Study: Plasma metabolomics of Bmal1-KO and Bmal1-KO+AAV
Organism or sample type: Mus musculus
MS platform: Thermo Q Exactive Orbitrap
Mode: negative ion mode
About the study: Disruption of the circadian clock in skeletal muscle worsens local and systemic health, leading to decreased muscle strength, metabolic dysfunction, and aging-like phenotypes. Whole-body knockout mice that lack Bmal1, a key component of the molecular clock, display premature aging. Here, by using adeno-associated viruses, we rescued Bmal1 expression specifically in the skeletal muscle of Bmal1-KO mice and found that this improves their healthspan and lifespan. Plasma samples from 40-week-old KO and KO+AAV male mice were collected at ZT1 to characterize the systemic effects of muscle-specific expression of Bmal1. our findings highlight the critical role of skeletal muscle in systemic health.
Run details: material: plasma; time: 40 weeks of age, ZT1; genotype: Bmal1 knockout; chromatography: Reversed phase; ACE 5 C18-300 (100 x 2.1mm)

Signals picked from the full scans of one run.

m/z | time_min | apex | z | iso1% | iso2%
305.036 | 0.88 | 2.2e5 | - | - | -
236.845 | 0.88 | 1.4e5 | - | - | -
307.933 | 0.88 | 1.2e5 | - | - | -
193.023 | 0.88 | 1.2e5 | - | - | -
184.074 | 0.88 | 1.1e5 | - | - | -
269.088 | 0.88 | 9.5e4 | - | - | -
299.028 | 0.89 | 6.6e5 | - | - | -
130.022 | 0.89 | 3.1e5 | - | - | -
341.013 | 0.89 | 2.9e5 | - | - | -
82.953 | 0.89 | 2.0e5 | - | - | -
180.034 | 0.89 | 1.8e5 | - | - | -
114.019 | 0.89 | 1.7e5 | - | - | -
248.978 | 0.89 | 1.6e5 | - | - | -
478.619 | 0.89 | 1.2e5 | - | - | -
168.033 | 0.89 | 1.2e5 | - | - | -
110.975 | 0.89 | 5.1e5 | - | - | -
207.051 | 0.89 | 3.5e5 | - | - | -
285.082 | 0.89 | 2.9e5 | - | - | -
164.975 | 0.89 | 2.3e5 | - | - | -
238.039 | 0.89 | 1.7e5 | - | - | -
358.984 | 0.89 | 1.6e5 | - | - | -
205.035 | 0.89 | 1.1e5 | - | - | -
183.006 | 0.89 | 6.1e5 | - | - | -
162.978 | 0.89 | 5.7e5 | - | - | -
258.074 | 0.89 | 2.8e5 | - | - | -
185.003 | 0.89 | 1.9e5 | - | - | -
378.968 | 0.89 | 1.8e5 | - | - | -
228.995 | 0.89 | 1.7e5 | - | - | -
300.039 | 0.89 | 1.6e5 | - | - | -
436.927 | 0.89 | 1.3e5 | - | - | -
321.010 | 0.89 | 1.3e5 | - | - | -
234.848 | 0.89 | 1.3e5 | - | - | -
343.010 | 0.89 | 1.1e5 | - | - | -
207.004 | 0.89 | 9.9e4 | - | - | -
178.952 | 0.90 | 1.2e5 | - | - | -
372.958 | 0.90 | 1.1e5 | - | - | -
348.921 | 0.90 | 1.0e5 | - | - | -
200.965 | 0.90 | 5.1e5 | - | - | -
255.072 | 0.90 | 4.4e5 | 1 | 13 | -
216.939 | 0.90 | 1.5e5 | - | - | -
260.071 | 0.90 | 1.1e5 | - | - | -
229.083 | 0.90 | 2.8e5 | - | - | -
319.079 | 0.90 | 1.7e5 | - | - | -
154.919 | 0.90 | 1.2e5 | - | - | -
239.077 | 0.90 | 1.1e5 | - | - | -
184.986 | 0.91 | 5.0e5 | - | - | -
498.886 | 0.91 | 1.2e5 | - | - | -
638.782 | 0.91 | 9.4e4 | - | - | -
132.967 | 0.91 | 7.8e5 | - | - | -
320.076 | 0.91 | 2.8e5 | - | - | -
134.964 | 0.91 | 2.6e5 | - | - | -
430.960 | 0.91 | 2.5e5 | - | - | -
484.908 | 0.91 | 2.3e5 | - | - | -
226.996 | 0.91 | 1.9e5 | - | - | -
504.892 | 0.91 | 1.5e5 | - | - | -
166.975 | 0.91 | 1.5e5 | - | - | -
446.934 | 0.91 | 1.4e5 | - | - | -
322.073 | 0.91 | 1.2e5 | - | - | -
450.963 | 0.91 | 1.1e5 | - | - | -
580.823 | 0.91 | 9.4e4 | - | - | -
393.005 | 0.91 | 6.6e5 | 1 | 12 | 32
424.953 | 0.91 | 5.7e5 | - | - | -
373.002 | 0.91 | 4.2e5 | 1 | 20 | -
357.028 | 0.91 | 4.1e5 | - | - | -
466.938 | 0.91 | 3.6e5 | - | - | -
482.911 | 0.91 | 3.5e5 | - | - | -
366.995 | 0.91 | 3.2e5 | - | - | -
426.950 | 0.91 | 3.2e5 | - | - | -
371.022 | 0.91 | 2.6e5 | - | - | -
468.935 | 0.91 | 2.3e5 | - | - | -
110.985 | 0.91 | 1.3e5 | - | - | -
488.919 | 0.91 | 1.2e5 | - | - | -
432.957 | 0.91 | 1.1e5 | - | - | -
440.926 | 0.91 | 1.1e5 | - | - | -
542.867 | 0.91 | 1.0e5 | - | - | -
500.883 | 0.91 | 1.0e5 | - | - | -
150.938 | 0.91 | 1.0e5 | - | - | -
386.997 | 0.92 | 5.7e5 | - | - | -
402.971 | 0.92 | 4.6e5 | - | - | -
173.009 | 0.92 | 2.3e5 | - | - | -
404.969 | 0.92 | 2.3e5 | - | - | -
388.997 | 0.92 | 2.3e5 | - | - | -
703.049 | 0.92 | 1.7e5 | - | - | -
186.983 | 0.92 | 1.7e5 | - | - | -
725.030 | 0.92 | 1.6e5 | - | - | -
414.988 | 0.92 | 1.6e5 | - | - | -
388.972 | 0.92 | 1.5e5 | - | - | -
189.021 | 0.92 | 1.3e5 | - | - | -
671.100 | 0.92 | 1.2e5 | - | - | -
275.054 | 0.92 | 1.1e5 | - | - | -
540.871 | 0.92 | 1.1e5 | - | - | -
506.891 | 0.92 | 1.0e5 | - | - | -
687.074 | 0.92 | 2.1e5 | - | - | -
384.913 | 0.92 | 1.8e5 | - | - | -
709.054 | 0.92 | 1.5e5 | - | - | -
441.015 | 0.92 | 1.4e5 | - | - | -
428.896 | 0.92 | 1.3e5 | - | - | -
444.868 | 0.92 | 1.2e5 | - | - | -
476.035 | 0.92 | 1.2e5 | - | - | -
426.899 | 0.92 | 1.2e5 | - | - | -
442.872 | 0.92 | 9.7e4 | - | - | -
143.046 | 0.92 | 9.4e4 | - | - | -
264.053 | 0.92 | 4.1e5 | - | - | -
681.065 | 0.92 | 3.7e5 | 1 | 25 | -
245.077 | 0.92 | 3.7e5 | - | - | -
368.939 | 0.92 | 3.2e5 | - | - | -
370.937 | 0.92 | 2.6e5 | - | - | -
611.059 | 0.92 | 2.6e5 | - | - | -
190.072 | 0.92 | 2.6e5 | - | - | -
627.032 | 0.92 | 2.2e5 | - | - | -
352.967 | 0.92 | 2.1e5 | - | - | -
590.078 | 0.92 | 1.9e5 | - | - | -
386.911 | 0.92 | 1.8e5 | - | - | -
411.031 | 0.92 | 1.4e5 | - | - | -
354.964 | 0.92 | 1.4e5 | - | - | -
595.084 | 0.92 | 1.2e5 | - | - | -
377.085 | 0.92 | 1.0e5 | - | - | -
425.043 | 0.92 | 9.6e4 | - | - | -
665.093 | 0.93 | 5.9e5 | 1 | 20 | 14
297.004 | 0.93 | 2.9e5 | - | - | -
189.052 | 0.93 | 1.8e5 | - | - | -
277.038 | 0.93 | 1.5e5 | - | - | -
259.093 | 0.93 | 1.3e5 | - | - | -
979.161 | 0.93 | 1.3e5 | - | - | -
125.072 | 0.93 | 1.3e5 | - | - | -
86.023 | 0.93 | 1.3e5 | - | - | -
419.032 | 0.93 | 1.1e5 | - | - | -
263.058 | 0.93 | 6.1e5 | - | - | -
173.093 | 0.93 | 5.2e5 | 1 | 8 | -
289.001 | 0.93 | 5.1e5 | - | - | -
127.087 | 0.93 | 3.8e5 | - | - | -
158.014 | 0.93 | 3.4e5 | - | - | -
275.022 | 0.93 | 3.3e5 | - | - | -
403.061 | 0.93 | 2.8e5 | - | - | -
326.954 | 0.93 | 2.6e5 | - | - | -
497.086 | 0.93 | 2.0e5 | - | - | -
903.151 | 0.93 | 1.9e5 | - | - | -
919.122 | 0.93 | 1.8e5 | - | - | -
575.144 | 0.93 | 1.8e5 | - | - | -
438.078 | 0.93 | 1.6e5 | - | - | -
843.104 | 0.93 | 1.3e5 | - | - | -
176.019 | 0.93 | 1.3e5 | - | - | -
205.072 | 0.93 | 1.3e5 | - | - | -
897.144 | 0.93 | 1.2e5 | - | - | -
273.025 | 0.93 | 8.4e5 | - | - | -
589.076 | 0.93 | 8.3e5 | - | - | -
573.102 | 0.93 | 5.3e5 | 1 | 18 | -
605.052 | 0.93 | 5.2e5 | - | - | -
628.140 | 0.93 | 4.0e5 | - | - | -
513.060 | 0.93 | 3.9e5 | - | - | -
531.152 | 0.93 | 3.0e5 | - | - | -
507.051 | 0.93 | 2.7e5 | - | - | -
881.166 | 0.93 | 2.3e5 | - | - | -
805.149 | 0.93 | 1.8e5 | - | - | -
941.208 | 0.93 | 1.7e5 | - | - | -
827.131 | 0.93 | 1.5e5 | - | - | -
158.046 | 0.93 | 1.2e5 | - | - | -
661.083 | 0.93 | 1.1e5 | - | - | -
96.959 | 0.94 | 4.7e5 | - | - | -
152.986 | 0.94 | 4.4e5 | - | - | -
214.735 | 0.94 | 3.3e5 | - | - | -
569.097 | 0.94 | 2.3e5 | - | - | -
180.981 | 0.94 | 1.9e5 | - | - | -
154.965 | 0.94 | 1.8e5 | - | - | -
140.968 | 0.94 | 1.6e5 | - | - | -
207.014 | 0.94 | 5.9e5 | - | - | -
215.394 | 0.94 | 4.8e5 | - | - | -
958.181 | 0.94 | 1.9e5 | - | - | -
305.060 | 0.94 | 1.7e5 | - | - | -
707.149 | 0.94 | 1.7e5 | - | - | -
201.050 | 0.94 | 1.4e5 | - | - | -
287.053 | 0.94 | 6.7e5 | - | - | -
659.084 | 0.94 | 5.3e5 | 1 | 30 | -
973.152 | 0.94 | 2.1e5 | - | - | -
102.019 | 0.94 | 1.0e5 | - | - | -
190.036 | 0.95 | 5.8e5 | - | - | -
583.069 | 0.95 | 5.8e5 | - | - | -
395.128 | 0.95 | 4.7e5 | - | - | -
290.577 | 0.95 | 3.9e5 | - | - | -
221.029 | 0.95 | 2.8e5 | - | - | -
327.043 | 0.95 | 2.1e5 | - | - | -
133.991 | 0.95 | 5.9e5 | - | - | -
124.991 | 0.95 | 5.8e5 | - | - | -
568.097 | 0.95 | 4.7e5 | - | - | -
291.611 | 0.95 | 3.5e5 | - | - | -
155.046 | 0.95 | 3.2e5 | - | - | -
188.020 | 0.95 | 2.8e5 | - | - | -
213.052 | 0.95 | 2.5e5 | - | - | -
758.205 | 0.95 | 2.3e5 | - | - | -
159.041 | 0.95 | 2.2e5 | - | - | -
774.176 | 0.95 | 1.9e5 | - | - | -
129.067 | 0.95 | 1.4e5 | - | - | -
444.135 | 0.95 | 4.4e5 | - | - | -
203.103 | 0.95 | 3.3e5 | - | - | -
111.020 | 0.95 | 3.1e5 | - | - | -
231.062 | 0.95 | 2.4e5 | - | - | -
246.061 | 0.95 | 1.3e5 | - | - | -
166.038 | 0.95 | 1.1e5 | - | - | -
146.009 | 0.96 | 4.8e5 | - | - | -
197.057 | 0.96 | 3.8e5 | - | - | -
317.044 | 0.96 | 3.6e5 | - | - | -
143.082 | 0.96 | 3.0e5 | - | - | -
225.007 | 0.96 | 1.3e5 | - | - | -
562.208 | 0.96 | 1.2e5 | - | - | -
460.109 | 0.96 | 1.2e5 | - | - | -
200.952 | 0.96 | 6.8e5 | - | - | -
346.137 | 0.96 | 4.5e5 | - | - | -
714.241 | 0.96 | 3.3e5 | - | - | -
88.036 | 0.96 | 2.6e5 | - | - | -
218.076 | 0.96 | 2.6e5 | - | - | -
229.044 | 0.96 | 2.4e5 | - | - | -
86.024 | 0.96 | 3.2e5 | - | - | -
629.112 | 0.96 | 3.0e5 | - | - | -
74.024 | 0.96 | 9.5e4 | - | - | -
114.056 | 0.96 | 3.8e5 | - | - | -
233.029 | 0.96 | 3.3e5 | - | - | -
674.039 | 0.96 | 2.6e5 | - | - | -
736.225 | 0.97 | 6.7e5 | - | - | -
187.071 | 0.97 | 3.3e5 | - | - | -
110.958 | 0.97 | 3.2e5 | - | - | -
248.095 | 0.97 | 3.1e5 | - | - | -
263.035 | 0.97 | 2.7e5 | - | - | -
274.105 | 0.97 | 2.4e5 | - | - | -
185.057 | 0.97 | 4.0e5 | - | - | -
190.017 | 0.97 | 3.5e5 | - | - | -
585.179 | 0.97 | 3.1e5 | - | - | -
96.959 | 0.97 | 7.3e5 | - | - | -
658.065 | 0.97 | 4.5e5 | - | - | -
174.041 | 0.97 | 9.8e4 | - | - | -
607.126 | 0.98 | 7.2e5 | 1 | 37 | -
636.083 | 0.98 | 7.2e5 | 1 | 52 | -
157.098 | 0.98 | 4.7e5 | - | - | -
86.024 | 0.98 | 3.7e5 | - | - | -
219.015 | 0.98 | 2.1e5 | - | - | -
194.997 | 0.98 | 5.3e5 | - | - | -
112.040 | 0.98 | 3.5e5 | - | - | -
289.068 | 0.98 | 6.5e5 | - | - | -
167.997 | 0.98 | 5.2e5 | - | - | -
159.114 | 0.98 | 2.4e5 | - | - | -
72.897 | 0.99 | 2.3e5 | - | - | -
416.098 | 0.99 | 2.4e5 | - | - | -
243.019 | 0.99 | 2.0e5 | - | - | -
202.091 | 0.99 | 1.6e5 | - | - | -
979.160 | 0.99 | 9.6e4 | - | - | -
941.208 | 1.00 | 3.4e5 | 1 | 30 | -
254.981 | 1.00 | 3.1e5 | - | - | -
210.007 | 1.00 | 1.9e5 | - | - | -
183.006 | 1.00 | 1.8e5 | - | - | -
973.151 | 1.00 | 1.7e5 | - | - | -
720.221 | 1.00 | 2.3e5 | - | - | -
295.091 | 1.00 | 1.6e5 | - | - | -
215.395 | 1.00 | 1.6e5 | - | - | -
196.075 | 1.01 | 3.9e5 | - | - | -
957.182 | 1.01 | 3.5e5 | - | - | -
474.169 | 1.01 | 2.3e5 | - | - | -
667.069 | 1.01 | 1.7e5 | - | - | -
205.034 | 1.01 | 1.5e5 | - | - | -
163.025 | 1.01 | 8.2e5 | - | - | -
356.991 | 1.01 | 5.6e5 | - | - | -
649.120 | 1.01 | 3.9e5 | - | - | -
766.259 | 1.01 | 3.3e5 | 1 | 22 | -
87.031 | 1.01 | 1.4e5 | - | - | -
744.279 | 1.01 | 8.4e5 | 1 | 38 | -
99.008 | 1.01 | 6.2e5 | - | - | -
146.082 | 1.01 | 2.6e5 | - | - | -
429.082 | 1.01 | 2.1e5 | - | - | -
246.067 | 1.01 | 2.0e5 | - | - | -
158.045 | 1.01 | 1.7e5 | - | - | -
260.059 | 1.01 | 1.4e5 | - | - | -
782.233 | 1.01 | 1.7e5 | - | - | -
162.040 | 1.01 | 1.5e5 | - | - | -
154.982 | 1.01 | 1.3e5 | - | - | -
647.084 | 1.02 | 2.3e5 | - | - | -
208.986 | 1.02 | 2.0e5 | - | - | -
173.009 | 1.02 | 7.1e5 | - | - | -
136.991 | 1.02 | 6.8e5 | - | - | -
193.035 | 1.02 | 2.4e5 | - | - | -
140.996 | 1.02 | 2.1e5 | - | - | -
206.102 | 1.02 | 1.5e5 | - | - | -
98.955 | 1.02 | 1.5e5 | - | - | -
623.131 | 1.02 | 6.9e5 | 1 | 26 | -
247.063 | 1.02 | 6.4e5 | - | - | -
913.220 | 1.02 | 4.7e5 | - | - | -
645.085 | 1.02 | 4.6e5 | - | - | -
111.008 | 1.02 | 2.7e5 | - | - | -
86.024 | 1.02 | 2.4e5 | - | - | -
937.200 | 1.02 | 2.0e5 | - | - | -
212.987 | 1.02 | 1.5e5 | - | - | -
85.029 | 1.02 | 1.4e5 | - | - | -
176.993 | 1.02 | 1.3e5 | - | - | -
79.956 | 1.02 | 1.2e5 | - | - | -
88.011 | 1.03 | 4.6e5 | - | - | -
142.998 | 1.03 | 2.2e5 | - | - | -
358.043 | 1.03 | 2.0e5 | - | - | -
233.047 | 1.03 | 1.8e5 | - | - | -
649.079 | 1.03 | 1.6e5 | - | - | -
117.019 | 1.03 | 1.4e5 | - | - | -
168.013 | 1.03 | 4.9e5 | - | - | -
307.082 | 1.03 | 2.4e5 | - | - | -
355.995 | 1.03 | 2.4e5 | - | - | -
921.230 | 1.03 | 1.5e5 | - | - | -
281.016 | 1.03 | 1.5e5 | - | - | -
915.218 | 1.03 | 1.2e5 | - | - | -
935.199 | 1.03 | 8.3e5 | 1 | 44 | -
897.246 | 1.04 | 7.3e5 | 1 | 35 | -
155.046 | 1.04 | 3.6e5 | - | - | -
167.021 | 1.04 | 5.3e5 | - | - | -
168.021 | 1.04 | 1.5e5 | - | - | -
951.172 | 1.04 | 2.5e5 | - | - | -
480.092 | 1.04 | 1.4e5 | - | - | -
958.180 | 1.04 | 1.1e5 | - | - | -
608.161 | 1.04 | 1.1e5 | - | - | -
914.222 | 1.05 | 1.9e5 | - | - | -
405.026 | 1.05 | 1.9e5 | - | - | -
98.949 | 1.05 | 1.3e5 | - | - | -
419.032 | 1.05 | 1.1e5 | - | - | -
89.013 | 1.05 | 1.0e5 | - | - | -
267.072 | 1.05 | 1.6e5 | - | - | -
189.003 | 1.06 | 2.0e5 | - | - | -
163.061 | 1.06 | 1.4e5 | - | - | -
658.065 | 1.06 | 9.7e4 | - | - | -
159.978 | 1.06 | 3.5e5 | - | - | -
282.083 | 1.06 | 1.5e5 | - | - | -
160.941 | 1.06 | 1.2e5 | - | - | -
561.165 | 1.06 | 1.1e5 | - | - | -
979.160 | 1.06 | 1.0e5 | - | - | -
252.055 | 1.06 | 9.7e4 | - | - | -
403.062 | 1.06 | 2.5e5 | - | - | -
248.095 | 1.06 | 2.4e5 | - | - | -
169.904 | 1.06 | 2.0e5 | - | - | -
161.975 | 1.06 | 1.1e5 | - | - | -
488.119 | 1.06 | 4.3e5 | 1 | 22 | -
660.086 | 1.06 | 1.3e5 | - | - | -
269.077 | 1.07 | 9.9e4 | - | - | -
225.007 | 1.07 | 4.7e5 | - | - | -
145.061 | 1.07 | 4.0e5 | - | - | -
105.960 | 1.07 | 4.0e5 | - | - | -
231.001 | 1.07 | 1.8e5 | - | - | -
175.952 | 1.07 | 1.0e5 | - | - | -
114.933 | 1.07 | 9.9e4 | - | - | -
88.036 | 1.07 | 9.8e4 | - | - | -
177.040 | 1.07 | 7.1e5 | - | - | -
348.001 | 1.07 | 3.0e5 | - | - | -
218.049 | 1.07 | 1.2e5 | - | - | -
144.967 | 1.08 | 3.7e5 | - | - | -
291.595 | 1.08 | 2.9e5 | - | - | -
272.088 | 1.08 | 2.1e5 | - | - | -
86.024 | 1.08 | 1.4e5 | - | - | -
100.003 | 1.08 | 9.9e4 | - | - | -
159.041 | 1.08 | 6.6e5 | - | - | -
112.040 | 1.08 | 3.2e5 | - | - | -
154.996 | 1.08 | 1.9e5 | - | - | -
645.112 | 1.08 | 1.7e5 | - | - | -
86.024 | 1.09 | 1.3e5 | - | - | -
201.026 | 1.09 | 1.3e5 | - | - | -
220.939 | 1.09 | 1.1e5 | - | - | -
231.941 | 1.09 | 7.2e5 | - | - | -
665.093 | 1.09 | 4.3e5 | - | - | -
233.030 | 1.09 | 3.5e5 | - | - | -
411.030 | 1.09 | 2.4e5 | - | - | -
386.998 | 1.09 | 2.0e5 | - | - | -
366.996 | 1.09 | 1.7e5 | - | - | -
146.964 | 1.09 | 1.4e5 | - | - | -
233.936 | 1.09 | 1.0e5 | - | - | -
174.040 | 1.09 | 6.5e5 | 1 | 5 | -
164.986 | 1.09 | 4.7e5 | - | - | -
681.065 | 1.09 | 2.0e5 | 1 | 31 | -
182.996 | 1.09 | 1.2e5 | - | - | -
256.991 | 1.09 | 9.9e4 | - | - | -
351.050 | 1.10 | 4.4e5 | - | - | -
92.927 | 1.10 | 4.1e5 | - | - | -
247.058 | 1.10 | 1.6e5 | - | - | -
545.112 | 1.10 | 1.5e5 | - | - | -
197.022 | 1.10 | 1.3e5 | - | - | -
156.030 | 1.10 | 1.3e5 | - | - | -
408.979 | 1.10 | 2.2e5 | - | - | -
567.093 | 1.10 | 1.6e5 | 1 | 19 | -
357.028 | 1.10 | 1.5e5 | - | - | -
687.074 | 1.10 | 9.5e4 | - | - | -
114.019 | 1.10 | 5.5e5 | - | - | -
245.040 | 1.10 | 2.1e5 | - | - | -
551.120 | 1.10 | 1.7e5 | - | - | -
180.059 | 1.10 | 1.4e5 | - | - | -
427.005 | 1.10 | 1.2e5 | - | - | -
273.025 | 1.10 | 9.9e4 | - | - | -
170.943 | 1.11 | 2.2e5 | - | - | -
185.093 | 1.11 | 1.9e5 | - | - | -
330.092 | 1.11 | 1.3e5 | - | - | -
371.022 | 1.11 | 1.2e5 | - | - | -
160.842 | 1.11 | 1.0e5 | - | - | -
402.972 | 1.11 | 1.6e5 | - | - | -
167.002 | 1.11 | 1.5e5 | - | - | -
393.004 | 1.11 | 1.4e5 | - | - | -
373.002 | 1.11 | 1.4e5 | - | - | -
146.082 | 1.11 | 1.2e5 | - | - | -
120.928 | 1.11 | 9.4e4 | - | - | -
310.982 | 1.12 | 1.1e5 | - | - | -
144.030 | 1.12 | 6.7e5 | - | - | -
337.024 | 1.12 | 1.4e5 | - | - | -
271.093 | 1.12 | 4.3e5 | 1 | 6 | -
